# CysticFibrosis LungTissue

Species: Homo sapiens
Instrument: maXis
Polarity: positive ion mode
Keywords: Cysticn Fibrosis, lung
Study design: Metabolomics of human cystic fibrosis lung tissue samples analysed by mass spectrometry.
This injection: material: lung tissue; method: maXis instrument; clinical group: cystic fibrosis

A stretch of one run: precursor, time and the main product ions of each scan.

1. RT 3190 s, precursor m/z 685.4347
[685.4365, 1000]|[683.5327, 6]|[683.4409, 9]|[683.2524, 11]|
[682.8470, 6]|[682.0622, 6]|[675.2700, 5]|[662.7994, 6]|
[650.3975, 6]|[617.5192, 5]|[557.5278, 8]|[540.5258, 7]|
[483.3733, 5]

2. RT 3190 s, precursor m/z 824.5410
[824.5499, 159]|[822.6478, 118]|[822.5158, 61]|[821.7028, 68]|
[821.6288, 67]|[769.8212, 85]|[757.5790, 93]|[756.5714, 148]|
[755.5449, 95]|[687.4251, 55]|[686.4528, 72]|[685.4484, 62]|
[574.5229, 60]|[573.5141, 48]|[573.4633, 75]|[165.1758, 71]|
[165.1475, 269]|[164.1431, 1000]|[162.1151, 51]|[161.1102, 224]|
[146.9835, 78]

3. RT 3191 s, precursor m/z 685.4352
[685.4374, 1000]|[683.3976, 7]|[683.2335, 16]|[683.1753, 5]|
[655.2244, 6]|[637.1807, 6]|[595.2125, 6]|[549.4633, 6]|
[511.2002, 6]

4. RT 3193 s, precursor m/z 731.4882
[729.4786, 80]|[728.5257, 73]|[688.4478, 63]|[687.5524, 68]|
[687.4343, 264]|[686.4372, 409]|[685.3984, 53]|[664.4783, 140]|
[664.4258, 56]|[663.4633, 98]|[478.3527, 72]|[339.2923, 131]|
[185.0777, 57]|[184.0737, 1000]|[97.1037, 70]

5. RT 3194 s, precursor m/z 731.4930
[731.4904, 189]|[729.9912, 100]|[729.5949, 51]|[729.4858, 104]|
[727.5356, 54]|[725.4520, 80]|[688.4573, 157]|[688.4172, 93]|
[687.5420, 112]|[687.4379, 357]|[686.4364, 334]|[685.4341, 113]|
[665.4711, 85]|[663.4670, 87]|[552.3168, 57]|[551.3150, 66]|
[495.2659, 57]|[339.2793, 54]|[185.0765, 58]|[184.0734, 1000]

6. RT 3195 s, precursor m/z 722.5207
[722.5179, 45]|[720.5491, 25]|[720.4725, 53]|[703.4810, 23]|
[687.4429, 37]|[686.7514, 37]|[686.4335, 411]|[685.6243, 36]|
[685.4382, 1000]|[685.3484, 59]|[684.7501, 49]|[667.4978, 24]|
[608.4188, 27]|[579.5209, 25]|[578.5033, 30]|[542.4987, 96]|
[495.2311, 47]|[339.2039, 36]|[184.0739, 26]

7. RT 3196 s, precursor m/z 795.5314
[793.6396, 65]|[793.5392, 58]|[792.9923, 55]|[792.5790, 107]|
[792.0080, 115]|[791.5245, 49]|[789.6555, 57]|[782.5782, 63]|
[782.5309, 46]|[781.5507, 76]|[780.5545, 75]|[759.0093, 54]|
[756.5364, 43]|[756.3538, 81]|[755.3553, 57]|[753.3575, 66]|
[726.5240, 62]|[725.5795, 46]|[655.4830, 42]|[653.5411, 58]|
[608.4006, 67]|[449.3027, 54]|[185.0783, 46]|[184.1057, 99]|
[184.0739, 90]|[137.1111, 206]|[136.1121, 1000]|[130.1531, 114]

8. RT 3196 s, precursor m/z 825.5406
[825.5511, 135]|[823.6534, 72]|[822.6561, 103]|[822.5607, 50]|
[822.5100, 57]|[821.6016, 49]|[808.5897, 69]|[770.4557, 50]|
[769.4617, 87]|[763.4961, 72]|[757.5556, 112]|[756.5516, 62]|
[736.0018, 68]|[686.4554, 55]|[685.4553, 55]|[646.4754, 85]|
[645.4855, 151]|[573.4967, 93]|[305.2497, 87]|[241.1650, 78]|
[193.1879, 71]|[184.0721, 109]|[165.1449, 272]|[164.1425, 1000]|
[162.1294, 56]|[161.1059, 89]|[146.9843, 128]|[120.0799, 53]

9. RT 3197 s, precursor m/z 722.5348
[720.5732, 41]|[719.5906, 38]|[718.6121, 22]|[687.4308, 46]|
[686.4424, 421]|[685.4337, 1000]|[685.3376, 21]|[663.4471, 31]|
[578.5193, 36]|[577.5244, 32]|[542.4966, 86]|[495.2678, 46]|
[337.2704, 22]|[184.0726, 57]|[164.0058, 35]

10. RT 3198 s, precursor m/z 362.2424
[362.2438, 1000]|[360.3198, 50]|[226.9566, 184]

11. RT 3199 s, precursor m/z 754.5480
[752.4910, 87]|[752.0012, 82]|[751.6680, 51]|[751.6133, 78]|
[751.4793, 65]|[750.5373, 51]|[725.5672, 51]|[711.3951, 56]|
[709.3567, 56]|[697.4545, 66]|[688.4694, 56]|[685.4451, 136]|
[612.5412, 44]|[574.5031, 52]|[573.4737, 132]|[554.9202, 53]|
[551.4998, 76]|[478.3205, 49]|[389.2919, 62]|[361.3091, 52]|
[361.2751, 51]|[240.2518, 51]|[185.0866, 46]|[184.0737, 1000]|
[181.0871, 53]|[147.9856, 65]|[146.9827, 204]|[125.0032, 63]

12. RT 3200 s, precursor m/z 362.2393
[362.2422, 1000]|[360.2777, 62]|[226.9497, 141]|[158.9642, 167]
